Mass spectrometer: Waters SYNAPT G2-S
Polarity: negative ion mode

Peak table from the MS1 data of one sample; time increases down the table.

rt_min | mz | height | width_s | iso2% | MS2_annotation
6.30 | 179.071 | 2.0e3 | 29 | - |
6.38 | 539.240 | 2.6e5 | 12 | - |
6.38 | 387.161 | 4.5e4 | 17 | - |
6.38 | 453.169 | 1.7e4 | 13 | - |
6.38 | 523.246 | 4.7e3 | 20 | - |
6.38 | 483.252 | 3.8e3 | 20 | - |
6.38 | 347.167 | 3.1e3 | 29 | - |
6.38 | 295.163 | 2.4e3 | 33 | - |
6.38 | 299.184 | 2.2e3 | 20 | - |
6.38 | 503.242 | 1.4e3 | 32 | - |
6.38 | 281.136 | 1.4e3 | 33 | - |
6.44 | 481.237 | 2.2e5 | 22 | - |
6.44 | 341.120 | 5.2e4 | 17 | - |
6.44 | 165.091 | 1.7e4 | 17 | - |
6.44 | 409.106 | 1.7e4 | 17 | - |
6.44 | 549.222 | 1.6e4 | 13 | - |
6.44 | 464.295 | 1.3e4 | 24 | - |
6.44 | 272.127 | 1.0e4 | 29 | - |
6.44 | 437.175 | 9.6e3 | 17 | - |
6.44 | 511.246 | 8.5e3 | 17 | - |
6.44 | 257.137 | 4.4e3 | 13 | - |
6.44 | 233.078 | 3.3e3 | 29 | - |
6.44 | 169.123 | 2.9e3 | 24 | - |
6.44 | 412.199 | 2.9e3 | 20 | - |
6.44 | 377.213 | 2.7e3 | 22 | - |
6.44 | 273.168 | 2.7e3 | 25 | - |
6.44 | 359.166 | 2.4e3 | 25 | - |
6.44 | 311.147 | 2.0e3 | 17 | - |
6.44 | 469.164 | 1.6e3 | 25 | - |
6.52 | 343.136 | 6.4e4 | 13 | 3 |
6.52 | 175.024 | 2.2e4 | 29 | - |
6.52 | 113.024 | 1.6e4 | 24 | - |
6.52 | 407.274 | 1.6e4 | 17 | - |
6.52 | 477.206 | 4.0e3 | 29 | - |
6.52 | 474.169 | 3.7e3 | 37 | - |
6.52 | 265.142 | 2.6e3 | 29 | - |
6.52 | 523.209 | 2.2e3 | 29 | - |
6.52 | 427.155 | 2.0e3 | 37 | - |
6.52 | 162.022 | 1.4e3 | 41 | - |
6.52 | 403.191 | 1.4e3 | 36 | - |
6.58 | 479.221 | 1.9e5 | 20 | - |
6.58 | 327.141 | 1.6e5 | 13 | - |
6.58 | 389.176 | 4.0e4 | 17 | - |
6.58 | 525.261 | 2.7e4 | 20 | 11 |
6.58 | 411.121 | 1.6e4 | 17 | - |
6.58 | 547.206 | 1.3e4 | 17 | - |
6.58 | 429.206 | 1.0e4 | 17 | - |
6.58 | 167.107 | 8.6e3 | 25 | - |
6.58 | 505.256 | 7.8e3 | 29 | - |
6.58 | 369.169 | 4.9e3 | 25 | - |
6.58 | 411.159 | 4.0e3 | 49 | - |
6.58 | 220.097 | 3.8e3 | 13 | - |
6.58 | 459.198 | 3.1e3 | 24 | - |
6.58 | 247.093 | 2.8e3 | 36 | - |
6.58 | 461.177 | 1.9e3 | 25 | - |
6.58 | 473.232 | 1.7e3 | 20 | - |
6.58 | 373.181 | 1.7e3 | 33 | - |
6.58 | 325.199 | 1.6e3 | 12 | - |
6.58 | 379.207 | 1.6e3 | 24 | - |
6.58 | 313.162 | 1.5e3 | 15 | - |
6.66 | 329.156 | 6.8e4 | 20 | - |
6.66 | 352.082 | 6.2e4 | 29 | - |
6.66 | 467.184 | 5.4e4 | 20 | - |
6.66 | 415.191 | 2.2e4 | 15 | - |
6.66 | 567.270 | 1.5e4 | 15 | - |
6.66 | 581.249 | 1.2e4 | 12 | - |
6.66 | 507.214 | 7.9e3 | 15 | - |
6.66 | 215.127 | 7.9e3 | 15 | - |
6.66 | 429.170 | 5.3e3 | 15 | - |
6.66 | 375.143 | 5.0e3 | 12 | - |
6.66 | 181.123 | 3.3e3 | 15 | - |
6.66 | 331.136 | 2.9e3 | 17 | - |
6.66 | 483.177 | 1.8e3 | 20 | - |
6.66 | 626.338 | 1.5e3 | 29 | - |
6.71 | 305.157 | 4.9e4 | 25 | - |
6.71 | 319.136 | 1.2e4 | 20 | - |
6.71 | 526.238 | 9.3e3 | 15 | - |
6.71 | 441.169 | 8.6e3 | 17 | - |
6.71 | 397.142 | 6.5e3 | 24 | - |
6.71 | 300.124 | 4.2e3 | 12 | - |
6.71 | 391.191 | 3.8e3 | 52 | - |
6.71 | 413.175 | 3.6e3 | 41 | - |
6.71 | 459.215 | 3.2e3 | 29 | 43 |
6.71 | 487.246 | 2.8e3 | 29 | - |
6.71 | 237.110 | 2.0e3 | 20 | - |
6.71 | 383.165 | 2.0e3 | 12 | - |
6.71 | 569.286 | 1.8e3 | 17 | - |
6.71 | 281.120 | 1.7e3 | 37 | - |
6.71 | 495.175 | 1.5e3 | 33 | - |
6.77 | 435.216 | 2.7e4 | 29 | - |
6.77 | 481.199 | 1.3e4 | 15 | - |
6.77 | 225.112 | 1.2e4 | 37 | - |
6.77 | 413.211 | 1.1e4 | 15 | - |
6.77 | 227.127 | 9.1e3 | 15 | - |
6.77 | 269.137 | 6.1e3 | 20 | - |
6.77 | 193.034 | 5.9e3 | 15 | - |
6.77 | 457.199 | 5.5e3 | 24 | - |
6.77 | 271.152 | 3.8e3 | 15 | - |
6.77 | 405.206 | 3.0e3 | 24 | - |
6.77 | 503.182 | 2.5e3 | 29 | - |
6.77 | 515.276 | 2.4e3 | 24 | - |
6.77 | 532.303 | 2.3e3 | 32 | - |
6.77 | 506.259 | 2.1e3 | 24 | - |
6.77 | 497.226 | 1.9e3 | 25 | - |
6.77 | 391.228 | 1.8e3 | 20 | - |
6.77 | 267.158 | 1.6e3 | 45 | - |
6.77 | 349.197 | 1.4e3 | 20 | - |
6.85 | 565.290 | 2.1e4 | 17 | - |
6.85 | 427.190 | 1.3e4 | 20 | - |
6.85 | 249.109 | 3.2e3 | 29 | - |
6.85 | 497.192 | 2.7e3 | 24 | - |
6.85 | 419.185 | 2.3e3 | 29 | - |
6.85 | 462.278 | 1.9e3 | 29 | - |
6.85 | 625.345 | 1.5e3 | 20 | - |
6.85 | 497.266 | 1.4e3 | 29 | - |
6.91 | 331.172 | 5.0e5 | 17 | - |
6.91 | 399.157 | 3.9e4 | 20 | - |
6.91 | 378.096 | 2.9e4 | 12 | - |
6.91 | 495.214 | 2.5e4 | 17 | - |
6.91 | 567.306 | 1.9e4 | 17 | - |
6.91 | 511.209 | 1.3e4 | 17 | - |
6.91 | 446.284 | 1.1e4 | 17 | - |
6.91 | 367.134 | 9.0e3 | 13 | - |
6.91 | 469.218 | 8.9e3 | 17 | - |
6.91 | 280.619 | 4.2e3 | 45 | - |
6.91 | 467.257 | 3.7e3 | 17 | - |
6.91 | 493.236 | 2.4e3 | 20 | - |
6.91 | 471.083 | 2.1e3 | 57 | - |
6.91 | 583.301 | 1.6e3 | 20 | - |
6.99 | 367.153 | 4.7e4 | 22 | - |
6.99 | 511.282 | 3.5e4 | 17 | - |
6.99 | 417.206 | 1.3e4 | 17 | - |
6.99 | 624.326 | 9.4e3 | 22 | - |
6.99 | 251.126 | 8.7e3 | 17 | - |
6.99 | 463.225 | 7.9e3 | 12 | - |
6.99 | 229.142 | 7.1e3 | 13 | - |
6.99 | 579.267 | 3.9e3 | 36 | - |
6.99 | 509.194 | 3.6e3 | 25 | - |
6.99 | 441.205 | 3.2e3 | 29 | - |
6.99 | 439.189 | 2.9e3 | 32 | - |
6.99 | 287.608 | 1.8e3 | 20 | - |
6.99 | 443.222 | 1.7e3 | 33 | - |
7.05 | 528.254 | 2.4e5 | 22 | - |
7.05 | 550.235 | 3.2e4 | 22 | - |
7.05 | 461.231 | 1.3e4 | 20 | - |
7.05 | 267.121 | 1.1e4 | 17 | - |
7.05 | 509.229 | 9.4e3 | 17 | - |
7.05 | 345.151 | 8.5e3 | 20 | - |
7.05 | 627.363 | 6.8e3 | 17 | - |
7.05 | 493.199 | 3.9e3 | 25 | - |
7.05 | 413.136 | 2.8e3 | 17 | - |
7.05 | 353.228 | 1.8e3 | 28 | - |
7.05 | 297.178 | 1.5e3 | 37 | - |
7.05 | 238.076 | 1.5e3 | 33 | - |
7.13 | 465.242 | 2.3e5 | 15 | - |
7.13 | 413.212 | 3.8e4 | 15 | - |
7.13 | 455.221 | 1.4e4 | 15 | - |
7.13 | 369.150 | 1.0e4 | 25 | - |
7.13 | 389.176 | 6.1e3 | 17 | - |
7.13 | 477.202 | 2.8e3 | 17 | - |
7.13 | 425.175 | 2.1e3 | 24 | - |
7.13 | 253.142 | 2.1e3 | 24 | - |
7.13 | 285.167 | 1.8e3 | 15 | - |
7.13 | 535.234 | 1.5e3 | 20 | - |
7.19 | 509.267 | 1.1e4 | 29 | - |
7.19 | 371.167 | 9.5e3 | 17 | - |
7.19 | 421.220 | 3.5e3 | 37 | - |
7.19 | 607.337 | 3.3e3 | 20 | - |
7.19 | 245.065 | 1.5e3 | 24 | - |
7.25 | 471.235 | 2.0e5 | 20 | 7 |
7.25 | 369.169 | 1.1e5 | 12 | - |
7.25 | 448.300 | 9.9e4 | 25 | - |
7.25 | 510.244 | 1.2e4 | 12 | 13 |
7.25 | 495.251 | 6.1e3 | 15 | - |
7.25 | 224.060 | 3.9e3 | 28 | - |
7.25 | 517.289 | 3.4e3 | 15 | - |
7.25 | 491.221 | 2.6e3 | 24 | - |
7.25 | 347.167 | 2.1e3 | 20 | - |
7.33 | 446.284 | 5.7e4 | 28 | - |
7.33 | 697.351 | 1.3e4 | 25 | - |
7.33 | 514.268 | 9.1e3 | 33 | - |
7.33 | 183.138 | 2.9e3 | 23 | - |
7.33 | 183.102 | 2.7e3 | 20 | - |
7.33 | 611.368 | 2.7e3 | 20 | - |
7.33 | 419.221 | 1.7e3 | 42 | - |
7.33 | 333.187 | 1.5e3 | 12 | - |
7.33 | 499.282 | 1.4e3 | 25 | - |
7.39 | 567.307 | 1.5e4 | 20 | 7 |
7.39 | 489.263 | 6.8e3 | 21 | 5 |
7.39 | 255.158 | 2.0e3 | 16 | - |
7.39 | 359.167 | 1.9e3 | 20 | - |
7.47 | 395.202 | 2.4e4 | 13 | - |
7.47 | 243.159 | 3.9e3 | 16 | - |
7.47 | 463.188 | 3.3e3 | 16 | - |
7.47 | 269.174 | 1.9e3 | 13 | - |
7.52 | 513.264 | 4.0e4 | 12 | - |
7.52 | 255.628 | 4.2e3 | 23 | - |
7.52 | 453.206 | 2.7e3 | 16 | - |
7.60 | 551.297 | 2.3e4 | 20 | - |
7.60 | 253.143 | 2.6e3 | 12 | - |
7.60 | 381.223 | 2.3e3 | 12 | - |
7.66 | 397.218 | 5.9e3 | 16 | - |
7.72 | 223.133 | 2.4e4 | 32 | - |
7.72 | 325.181 | 1.1e4 | 36 | 5 |
7.80 | 293.176 | 7.1e3 | 20 | 5 |
7.80 | 315.251 | 2.8e3 | 13 | - |
7.86 | 288.617 | 3.8e3 | 36 | - |
8.19 | 455.241 | 6.1e3 | 12 | - |
8.26 | 285.113 | 2.1e3 | 13 | - |
8.54 | 573.170 | 1.7e3 | 20 | - |
8.59 | 265.145 | 2.7e3 | 97 | - |
9.06 | 264.158 | 1.7e3 | 12 | - |
9.12 | 299.256 | 1.4e4 | 12 | - |
9.12 | 367.241 | 2.8e3 | 12 | - |
9.20 | 339.195 | 9.7e3 | 45 | 7 |
9.26 | 311.198 | 2.1e3 | 28 | - |
9.39 | 307.191 | 2.8e3 | 28 | - |
9.39 | 194.905 | 2.1e3 | 101 | - |
9.53 | 116.928 | 1.9e4 | 57 | - |
9.53 | 337.201 | 2.5e3 | 37 | - |
9.53 | 117.929 | 2.4e3 | 52 | - |
9.53 | 274.883 | 1.8e3 | 76 | - |
9.53 | 342.869 | 1.5e3 | 65 | - |
9.59 | 327.123 | 3.4e3 | 20 | - |
9.59 | 271.226 | 2.8e3 | 17 | - |
9.73 | 353.138 | 2.7e3 | 20 | - |
9.73 | 102.957 | 1.4e3 | 260 | - |
9.81 | 431.186 | 1.4e3 | 53 | 30 |
9.87 | 341.138 | 4.0e3 | 17 | - |
9.95 | 200.858 | 1.7e3 | 72 | - |
10.00 | 100.934 | 6.4e3 | 169 | - |
10.00 | 144.923 | 4.2e3 | 124 | - |
10.00 | 238.834 | 1.4e3 | 68 | - |
10.14 | 355.154 | 5.3e4 | 16 | - |
10.20 | 265.146 | 2.8e4 | 28 | 5 |
10.20 | 333.132 | 1.4e3 | 28 | - |
10.28 | 297.150 | 3.0e3 | 53 | - |
10.61 | 178.050 | 1.4e3 | 253 | - |
10.75 | 383.184 | 2.6e4 | 13 | - |
12.07 | 321.170 | 3.4e3 | 31 | 9 |
12.75 | 311.165 | 9.6e3 | 60 | 3 | C17H27O3S-
12.81 | 309.171 | 3.9e3 | 25 | - |
13.28 | 112.986 | 2.7e4 | 56 | 5 |
13.28 | 180.972 | 1.0e4 | 28 | - |
13.28 | 484.863 | 5.6e3 | 15 | - |
13.28 | 568.821 | 3.7e3 | 15 | - |
13.28 | 416.877 | 3.4e3 | 56 | - |
13.28 | 720.766 | 2.8e3 | 15 | - |
13.28 | 348.891 | 2.4e3 | 104 | - |
13.28 | 500.836 | 2.2e3 | 28 | 24 |
13.28 | 804.724 | 2.0e3 | 20 | - |
13.28 | 652.780 | 1.9e3 | 25 | - |
13.28 | 136.892 | 1.4e3 | 89 | - |
13.34 | 526.846 | 1.4e3 | 20 | - |
13.42 | 102.933 | 3.0e3 | 24 | - |
13.48 | 134.865 | 3.5e3 | 21 | - |
13.48 | 421.220 | 2.2e3 | 17 | - |
13.48 | 132.867 | 2.1e3 | 17 | - |
13.48 | 194.904 | 1.9e3 | 48 | - |
13.48 | 150.915 | 1.6e3 | 36 | - |
13.48 | 325.181 | 1.5e3 | 37 | - |
13.56 | 116.928 | 3.8e4 | 16 | - |
13.56 | 164.927 | 1.8e3 | 16 | - |
13.56 | 114.934 | 1.7e3 | 13 | - |
13.61 | 280.619 | 1.8e3 | 16 | - |
13.75 | 145.930 | 1.4e4 | 40 | 1 |
13.75 | 235.924 | 7.9e3 | 40 | - |
13.75 | 352.848 | 6.1e3 | 28 | - |
13.75 | 101.941 | 5.7e3 | 31 | - |
13.75 | 195.912 | 4.4e3 | 56 | - |
13.75 | 262.855 | 2.3e3 | 28 | - |
13.81 | 420.834 | 3.3e3 | 36 | - |
13.81 | 356.825 | 2.7e3 | 36 | - |
13.81 | 424.811 | 1.6e3 | 40 | - |
13.89 | 151.923 | 3.4e3 | 52 | - |
13.89 | 207.929 | 1.9e3 | 48 | - |
